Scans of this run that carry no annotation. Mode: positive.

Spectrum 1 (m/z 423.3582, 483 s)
78.9427[56]
184.0735[1000]
209.7706[53]
280.2634[59]
297.1452[60]
370.3116[85]
371.2948[313]
388.3231[532]
389.3023[77]
403.2315[81]
406.3306[247]
423.3636[419]

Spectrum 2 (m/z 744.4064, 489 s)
71.0429[48]
86.0971[50]
104.1075[18]
184.0736[1000]
185.0775[21]
304.0914[15]
388.1847[17]
432.1759[38]
543.3290[60]
561.3412[61]
597.2435[39]
656.3176[113]
667.3159[17]
685.3325[33]
726.4346[112]

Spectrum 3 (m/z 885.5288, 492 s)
86.0974[66]
90.8591[27]
103.8591[30]
104.1078[40]
184.0734[1000]
185.0775[61]
217.1053[29]
826.4543[136]
885.5229[254]

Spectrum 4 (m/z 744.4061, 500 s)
86.0972[50]
104.1075[18]
184.0735[1000]
185.0770[28]
304.0919[20]
363.1037[16]
388.1868[24]
432.1741[35]
491.1885[20]
543.3292[56]
561.3409[78]
597.2435[41]
656.3175[130]
667.3185[19]
685.3337[40]
726.4346[129]

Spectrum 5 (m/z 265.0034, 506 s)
57.9179[16]
97.9804[17]
120.0063[16]
160.9221[17]
223.9764[29]
240.0951[22]
241.9874[109]
256.0033[770]
265.0036[1000]

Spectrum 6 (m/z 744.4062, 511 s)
71.0691[22]
86.0971[57]
104.1075[13]
184.0736[1000]
185.0769[33]
304.0918[23]
363.1053[12]
388.1864[18]
432.1766[38]
491.1888[24]
516.2695[15]
543.3292[52]
561.3406[84]
597.2419[24]
656.3181[106]
667.3208[19]
685.3331[29]
726.4354[166]

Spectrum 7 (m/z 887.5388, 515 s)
70.9474[149]
70.9518[86]
86.0973[62]
98.1259[13]
104.1076[34]
139.8604[14]
140.9516[16]
184.0735[1000]
185.0769[72]
616.4792[19]
869.5137[63]
887.5291[151]

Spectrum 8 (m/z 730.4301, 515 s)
71.0305[188]
71.0350[167]
85.9382[24]
123.8638[31]
165.1548[25]
184.0735[1000]
606.0889[40]
649.0363[29]
730.4254[184]

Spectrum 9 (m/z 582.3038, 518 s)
56.0001[57]
71.0509[540]
85.1182[52]
124.0594[52]
184.0734[1000]
352.1711[63]
558.5659[65]
582.3027[356]

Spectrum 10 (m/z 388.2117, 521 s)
71.1005[756]
71.9294[69]
89.0604[86]
133.0856[58]
163.0757[1000]
167.9704[80]
171.0660[79]
184.0734[589]
221.8515[73]
233.1473[70]
371.2288[125]

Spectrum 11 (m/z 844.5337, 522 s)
86.0971[14]
104.1074[25]
184.0736[1000]
185.0770[19]
808.5140[22]
826.5234[101]
844.5323[109]

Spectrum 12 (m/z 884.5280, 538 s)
86.0971[94]
104.1076[38]
184.0736[1000]
185.0773[46]
186.0775[16]
210.0696[11]
228.0819[14]
683.4464[11]
701.4599[85]
723.9542[11]
737.3656[12]
796.4296[42]
825.4503[249]
866.4984[34]
884.5238[390]

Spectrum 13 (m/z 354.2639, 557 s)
70.9818[166]
70.9860[532]
119.9690[46]
182.1175[227]
183.1022[71]
184.0739[487]
192.9946[52]
200.1281[299]
224.1288[258]
242.1386[536]
246.9711[55]
312.2538[652]
354.2645[1000]

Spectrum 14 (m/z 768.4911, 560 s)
100.1261[63]
116.8669[74]
174.2042[77]
184.0738[1000]
235.9993[76]
270.6979[68]
322.2105[84]
585.4229[316]
723.7318[115]

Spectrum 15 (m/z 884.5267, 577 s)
86.0971[87]
104.1075[33]
184.0735[1000]
185.0770[67]
186.0783[27]
375.2504[23]
683.4503[30]
701.4583[58]
737.3629[15]
796.4329[40]
810.5305[14]
825.4517[160]
828.5433[22]
830.5369[12]
846.5409[12]
848.5375[11]
866.5182[20]
884.5238[261]

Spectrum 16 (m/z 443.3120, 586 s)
108.8856[30]
184.0736[1000]
185.0775[43]
194.1180[579]
212.1273[29]
236.1282[322]
254.1391[729]
272.7888[32]
310.2023[111]
356.8508[33]
366.2639[61]

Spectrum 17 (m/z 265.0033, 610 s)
70.9806[26]
241.9876[38]
248.7712[38]
256.0034[936]
256.0277[51]
265.0035[1000]

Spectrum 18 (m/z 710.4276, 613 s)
184.0735[1000]
185.0780[48]
256.2305[50]
431.8580[55]
591.2202[55]

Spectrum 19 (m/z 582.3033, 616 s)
71.0100[296]
172.0525[25]
178.8085[22]
184.0735[1000]
385.2423[24]
582.3071[333]

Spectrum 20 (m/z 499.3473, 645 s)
104.1074[18]
184.0736[1000]
185.0772[530]
186.0780[714]
187.0813[171]
481.3387[39]
499.3490[198]

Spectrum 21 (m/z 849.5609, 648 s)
86.0971[18]
104.1075[23]
184.0735[1000]
185.0771[208]
186.0779[107]
187.0813[15]
797.5454[11]
813.5407[11]
815.5460[26]
831.5472[24]
849.5571[15]

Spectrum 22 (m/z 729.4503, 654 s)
184.0736[1000]
185.0770[114]
729.4547[129]

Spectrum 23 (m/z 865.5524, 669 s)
86.0971[22]
104.1075[24]
184.0736[1000]
185.0771[241]
186.0780[144]
187.0810[16]
831.5512[21]

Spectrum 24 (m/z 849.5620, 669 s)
86.0971[15]
104.1076[26]
184.0736[1000]
185.0771[212]
186.0779[118]
187.0814[17]
815.5544[16]
831.5493[24]
849.5599[19]

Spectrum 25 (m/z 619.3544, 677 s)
77.0976[15]
86.0970[25]
104.1075[184]
184.0735[922]
185.0770[29]
411.2488[14]
601.3430[98]
619.3544[1000]

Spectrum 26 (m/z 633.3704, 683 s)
86.0970[32]
104.1075[68]
184.0736[1000]
185.0771[40]
430.3084[17]
601.3435[358]
633.3691[321]

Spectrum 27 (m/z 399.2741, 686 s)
57.0708[20]
71.0863[24]
153.0548[1000]
171.0653[278]
184.0737[33]
227.1281[333]
283.1915[74]
296.2958[10]
336.3261[20]

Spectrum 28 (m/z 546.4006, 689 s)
57.0708[16]
69.0455[28]
71.0863[20]
109.1017[24]
127.1120[49]
184.0735[1000]
185.0774[65]
189.1133[23]
201.1487[236]
227.1279[159]
277.2156[25]
299.2219[62]
351.2515[130]
371.2431[82]
379.2835[50]
380.1641[16]
477.3605[87]
546.3931[60]

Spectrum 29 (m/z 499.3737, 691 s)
86.0974[12]
104.1075[444]
105.1108[134]
106.1123[39]
184.0735[1000]
185.0772[158]
186.0781[107]
187.0808[25]
236.1282[235]
254.1389[805]
292.1896[10]
310.2014[404]
481.3388[77]

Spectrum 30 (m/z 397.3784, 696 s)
71.9518[39]
118.0025[40]
158.9317[41]
184.0735[368]
188.2340[52]
214.7655[48]
319.2607[57]
335.2943[812]
337.2738[92]
351.2897[80]
352.3212[1000]

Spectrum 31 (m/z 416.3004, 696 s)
67.9048[59]
95.0023[57]
146.8451[64]
153.0555[101]
166.9821[67]
171.0653[1000]
227.1276[999]
249.8014[68]
250.0087[68]
261.2067[69]
375.0136[70]

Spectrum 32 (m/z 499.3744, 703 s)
86.0970[11]
104.1075[237]
105.1107[76]
184.0736[675]
185.0768[98]
186.0779[83]
187.0814[13]
236.1283[451]
254.1390[1000]
292.1919[35]
310.2015[444]
366.2646[106]
422.3278[33]
481.3394[70]

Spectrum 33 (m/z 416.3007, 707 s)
57.0709[11]
71.0866[18]
117.9547[16]
128.8473[13]
153.0547[200]
171.0654[851]
227.1281[1000]
313.2092[15]
413.1664[16]

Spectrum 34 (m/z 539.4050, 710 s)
86.0973[12]
104.1077[11]
184.0736[1000]
185.0771[148]
248.1275[27]
266.1395[42]
297.0943[13]
322.2012[46]
539.4043[37]

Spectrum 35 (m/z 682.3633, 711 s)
70.9227[24]
70.9272[57]
86.0972[12]
104.1075[24]
184.0736[1000]
185.0771[48]
581.2449[138]
637.3062[497]
682.3612[61]

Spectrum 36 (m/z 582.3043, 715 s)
104.1077[23]
184.0735[1000]
185.0764[17]
525.1772[16]
526.1844[117]

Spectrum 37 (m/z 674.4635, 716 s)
184.0736[1000]
185.0773[11]
267.1229[59]
323.1856[132]
379.2473[13]
415.1754[43]
433.1860[121]
471.2384[68]
489.2487[120]
527.3007[103]
545.3115[52]
583.3628[14]

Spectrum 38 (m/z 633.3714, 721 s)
86.0974[29]
104.1075[117]
184.0736[1000]
185.0767[38]
601.3442[62]
633.3702[716]

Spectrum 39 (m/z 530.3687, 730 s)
71.0619[179]
71.0868[24]
181.0497[41]
183.0655[28]
184.0736[1000]
198.9145[21]
209.0815[70]
211.0607[91]
215.0840[20]
220.2161[19]
229.0717[44]
253.0706[471]
256.7925[20]
271.0811[25]
309.1347[98]
327.1453[28]
343.1666[20]
383.2093[71]

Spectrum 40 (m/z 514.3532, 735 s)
125.0708[26]
149.0599[417]
184.0736[812]
185.0773[35]
200.2531[18]
205.1226[1000]
219.1747[356]
253.0718[71]
261.1847[37]
329.1380[205]
331.3164[19]
347.1495[35]
385.2007[94]
398.1263[21]
400.8179[21]
441.2624[43]
473.7366[18]
514.3514[198]

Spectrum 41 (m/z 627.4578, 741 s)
71.0794[52]
71.0835[18]
86.0974[14]
179.1436[29]
184.0735[1000]
185.0773[50]
277.2163[90]
308.1494[608]
326.1610[42]
364.2135[55]
627.4635[160]

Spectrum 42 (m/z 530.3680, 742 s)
79.9244[17]
104.1078[19]
158.9745[20]
181.0509[43]
184.0737[1000]
185.0780[31]
209.0811[35]
211.0598[180]
229.0712[233]
253.0708[595]
267.1231[31]
271.0823[30]
309.1329[240]
341.1943[37]
383.2089[86]
439.2712[29]
444.8650[21]

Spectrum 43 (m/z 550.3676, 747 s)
69.0455[12]
86.0971[17]
104.1077[25]
157.0161[11]
184.0736[1000]
185.0780[18]
239.0963[22]
284.1068[264]
308.1511[73]
490.3512[20]
550.3697[823]

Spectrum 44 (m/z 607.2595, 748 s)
86.0973[27]
104.1075[414]
184.0735[1000]
185.0772[76]
305.1505[11]
323.1614[11]
477.2959[25]
571.2821[84]
607.2591[252]

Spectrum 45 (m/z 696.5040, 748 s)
67.0549[21]
99.0809[29]
104.1071[37]
149.1325[22]
151.1121[30]
184.0735[1000]
185.0768[38]
227.1279[29]
229.1439[21]
275.1999[21]
277.2164[142]
293.2110[188]
335.2582[63]
351.2526[86]
367.2485[82]
521.3459[21]
561.3735[38]
627.4622[119]

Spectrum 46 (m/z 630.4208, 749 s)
86.0972[23]
104.1076[32]
184.0736[1000]
185.0775[39]
209.0811[48]
233.0819[14]
251.0915[260]
251.1162[11]
269.1021[411]
307.1547[12]
311.1127[38]
325.1646[165]
381.2286[70]

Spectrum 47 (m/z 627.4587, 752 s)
71.0726[88]
86.0971[18]
99.0812[15]
104.1078[41]
184.0735[1000]
185.0776[54]
186.0783[13]
266.1389[235]
266.1654[12]
277.2174[68]
283.2644[17]
284.2673[17]
293.2126[17]
308.1493[264]
364.2113[102]
438.2882[31]
609.4472[13]
627.4661[206]

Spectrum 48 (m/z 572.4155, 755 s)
53.9433[15]
66.0800[14]
66.9550[15]
70.9682[260]
100.0538[15]
184.0735[1000]
185.0770[43]
225.0757[330]
243.0874[91]
355.2126[22]
430.3688[66]
545.0605[19]

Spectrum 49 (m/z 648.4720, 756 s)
71.0546[30]
71.0590[34]
86.0974[21]
104.1076[32]
184.0736[1000]
185.0771[48]
239.1394[10]
264.2690[221]
390.3734[261]
408.3842[708]
585.4033[307]

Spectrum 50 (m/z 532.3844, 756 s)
54.0138[14]
104.1075[23]
160.8333[16]
184.0735[1000]
185.0776[24]
213.0759[795]
216.2754[17]
231.0855[18]
264.2688[437]
269.1391[224]
291.2942[18]
325.2020[65]
343.2110[135]
390.3730[195]
532.3765[117]

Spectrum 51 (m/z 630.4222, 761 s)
70.9444[80]
86.0971[26]
104.1076[56]
184.0735[1000]
185.0771[58]
209.0805[10]
233.0811[25]
251.0916[242]
251.1163[10]
269.1021[523]
307.1535[52]
311.1132[37]
325.1648[202]
367.1757[11]
381.2274[165]

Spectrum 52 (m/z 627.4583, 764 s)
70.9645[112]
86.0974[13]
104.1078[12]
184.0736[1000]
185.0774[56]
277.2166[41]
290.1371[18]
308.1495[842]
326.1598[57]
346.2013[13]
364.2119[224]
382.2218[37]
438.2859[49]
494.3476[18]
627.4648[121]

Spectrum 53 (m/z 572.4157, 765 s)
113.1529[13]
133.0866[16]
134.0792[13]
184.0737[816]
185.0773[61]
225.0760[1000]
243.0865[284]
281.1392[28]
337.2036[27]
355.2130[84]
402.3038[17]
430.3640[28]

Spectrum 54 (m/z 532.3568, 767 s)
184.0735[247]
213.0758[104]
231.0865[32]
264.2690[75]
343.2122[13]
388.2432[33]
390.3719[35]
434.3810[1000]
465.1487[11]

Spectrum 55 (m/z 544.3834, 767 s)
71.0508[23]
71.0552[19]
183.0654[238]
184.0735[225]
185.0775[17]
207.0656[63]
225.0760[1000]
243.0867[242]
263.1279[23]
264.2677[15]
281.1387[168]
295.1898[28]
299.1498[23]
337.2010[48]
339.2794[16]
355.2120[145]
467.3368[19]
509.3739[16]

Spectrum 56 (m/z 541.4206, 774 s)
69.0452[12]
71.0865[15]
89.0607[22]
133.0860[14]
184.0737[888]
185.0771[23]
192.1392[20]
264.1233[1000]
282.1341[486]
327.2043[21]
328.2033[20]
338.1959[463]
372.0314[15]
394.2557[127]
443.3472[26]

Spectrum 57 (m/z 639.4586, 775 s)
116.1073[25]
184.0736[768]
185.0770[63]
274.1443[16]
278.1387[48]
302.1399[49]
320.1497[1000]
338.1609[56]
358.2018[28]
376.2123[227]
394.2217[28]
432.2761[17]
450.2857[69]
506.3473[24]

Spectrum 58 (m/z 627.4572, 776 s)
71.0774[103]
86.0974[17]
104.1079[15]
125.0004[11]
184.0736[1000]
185.0767[61]
248.1299[54]
266.1391[769]
277.2172[16]
284.1496[38]
308.1498[300]
326.1599[63]
438.2868[13]
512.0822[10]

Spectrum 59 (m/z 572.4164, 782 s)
104.9174[20]
115.1202[21]
184.0736[1000]
185.0770[123]
225.0755[286]
243.0870[115]
281.1390[28]
337.2012[29]
355.2123[37]
383.9836[25]
430.3613[26]
467.3373[120]

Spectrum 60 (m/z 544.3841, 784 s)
71.0865[13]
86.0974[22]
104.1078[60]
136.9401[17]
165.0551[14]
183.0656[187]
184.0736[628]
185.0773[20]
201.0754[14]
207.0655[82]
225.0761[1000]
243.0866[510]
281.1395[98]
299.1502[24]
337.2018[48]
355.2118[177]
411.2745[12]
467.3379[62]

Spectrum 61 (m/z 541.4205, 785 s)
183.1646[16]
184.0737[749]
185.0779[34]
192.1393[27]
208.9258[16]
239.0245[17]
239.0920[35]
240.1226[58]
264.1233[1000]
282.1342[542]
297.2879[22]
313.1895[16]
327.2054[24]
328.2068[24]
338.1953[290]
394.2608[20]
443.3950[66]

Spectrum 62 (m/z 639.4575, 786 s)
86.0975[14]
104.1076[25]
184.0735[1000]
185.0776[64]
260.1294[33]
278.1389[232]
296.1493[61]
302.1396[13]
320.1494[454]
338.1599[117]
376.2119[14]
408.2735[24]
450.2855[25]
583.2498[13]

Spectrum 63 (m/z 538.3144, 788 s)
104.1075[29]
184.0736[1000]
236.1283[205]
241.1449[14]
254.1394[71]
299.0617[15]
300.0630[13]
301.0583[14]
417.0334[16]
505.1102[11]
538.3170[145]

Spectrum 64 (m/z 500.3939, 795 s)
131.9851[14]
184.0733[333]
223.0957[149]
233.0114[15]
241.1073[1000]
294.9522[15]
482.9371[16]

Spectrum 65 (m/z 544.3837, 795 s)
71.0864[19]
90.8882[15]
104.1080[28]
104.1168[14]
131.0196[14]
136.9413[21]
165.0550[79]
183.0654[1000]
184.0735[916]
185.0772[69]
225.0762[105]
243.0868[254]

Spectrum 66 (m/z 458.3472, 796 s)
71.0865[63]
72.0487[330]
147.0727[57]
157.0502[227]
181.0494[949]
199.0616[369]
255.1226[1000]
311.1859[331]
388.4481[65]

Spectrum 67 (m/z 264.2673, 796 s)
59.0912[44]
61.9661[50]
70.9387[386]
70.9432[354]
162.0762[53]
187.9495[52]
217.7685[58]
259.1868[56]
264.2692[1000]

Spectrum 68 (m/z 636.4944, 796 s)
86.0972[17]
104.1075[44]
184.0735[1000]
185.0772[22]
210.1557[11]
289.1909[65]
317.1865[354]
335.1969[749]
447.3245[40]

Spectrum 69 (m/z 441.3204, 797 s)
71.9044[51]
71.9080[131]
109.0653[46]
181.0499[1000]
199.0607[319]
255.1229[356]
285.9836[47]
311.1855[70]
390.9470[43]

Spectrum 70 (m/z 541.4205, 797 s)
57.0711[21]
71.0865[31]
167.8561[15]
184.0736[567]
185.0779[15]
197.0813[22]
222.1126[425]
230.9596[16]
239.0922[103]
240.0984[32]
240.1233[1000]
243.1603[20]
257.1024[21]
267.0851[27]
285.0194[16]
443.3449[143]

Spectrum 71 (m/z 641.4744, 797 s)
104.1077[11]
184.0736[587]
185.0772[18]
262.1438[67]
280.1546[1000]
298.1652[462]
308.1525[11]
322.1653[174]
340.1759[168]
410.2906[143]
452.3046[19]

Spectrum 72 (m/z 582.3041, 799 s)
184.0736[1000]
185.0769[27]
238.1072[129]
256.1186[31]
368.2437[51]
582.3044[198]

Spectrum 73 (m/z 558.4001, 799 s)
179.0704[106]
184.0735[451]
185.0774[12]
197.0811[1000]
225.0762[42]
239.0914[222]
257.1021[271]
267.0873[64]
281.1028[38]
309.2068[81]
369.2271[108]
460.3539[88]
525.8142[10]

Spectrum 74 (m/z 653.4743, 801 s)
184.0736[444]
185.0775[34]
246.1498[14]
274.1445[53]
292.1545[1000]
310.1650[326]
334.1639[51]
352.1759[123]
422.2907[36]

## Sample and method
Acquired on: Q Exactive
Preparation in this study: Mouse whole brain chloroform lipid extract diluted 3x; reverse phase LC, Q Exactive, positive electrospray, MS/MS with inclusion list at several collision energies.
Study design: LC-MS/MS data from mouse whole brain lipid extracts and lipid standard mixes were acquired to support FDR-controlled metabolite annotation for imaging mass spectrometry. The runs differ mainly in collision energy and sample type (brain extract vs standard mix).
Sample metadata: run type: standard; material: lipid standard mix
Project: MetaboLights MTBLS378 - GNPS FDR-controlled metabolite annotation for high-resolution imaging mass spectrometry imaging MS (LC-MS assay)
